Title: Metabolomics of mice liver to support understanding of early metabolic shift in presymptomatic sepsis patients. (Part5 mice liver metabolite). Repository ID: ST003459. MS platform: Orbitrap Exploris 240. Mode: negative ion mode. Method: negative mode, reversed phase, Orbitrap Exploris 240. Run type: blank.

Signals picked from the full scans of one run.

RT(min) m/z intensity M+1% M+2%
6.41 123.878 1.2e5 - -
6.51 68.996 8.8e5 - -
6.51 102.949 2.8e5 - -
6.59 100.934 6.5e5 - -
6.62 157.899 1.4e5 - -
6.67 68.996 9.2e5 - -
6.68 238.875 2.2e5 - -
6.68 219.863 1.9e5 - -
6.69 100.934 1.3e6 - -
6.69 119.908 2.5e5 - -
6.69 228.846 2.0e5 - -
6.69 279.906 1.4e5 - -
6.69 163.897 1.2e5 - -
6.69 252.916 1.1e5 - -
6.74 68.996 9.1e5 - -
6.77 100.934 4.9e5 - -
6.77 230.843 1.2e5 - -
6.84 186.114 3.5e5 8 -
6.84 233.861 1.4e5 - -
6.85 100.934 7.0e5 - -
6.85 201.889 3.1e5 - -
6.86 148.879 2.2e5 - -
6.86 203.886 1.8e5 - -
6.92 183.848 2.8e5 - -
6.94 68.996 1.0e6 - -
6.99 68.996 1.1e6 - -
7.02 100.934 8.7e5 - -
7.02 173.082 2.7e5 - -
7.02 244.985 2.1e5 - -
7.02 180.989 1.1e5 - -
7.03 185.845 2.1e5 - -
7.08 100.934 6.0e5 - -
7.11 170.871 3.0e5 - -
7.13 224.895 2.3e5 - -
7.16 68.996 1.2e6 - -
7.18 239.092 1.5e5 - -
7.19 125.873 1.1e6 - -
7.24 298.943 9.0e6 4 4
7.24 138.020 9.8e5 9 -
7.24 183.005 1.5e5 - -
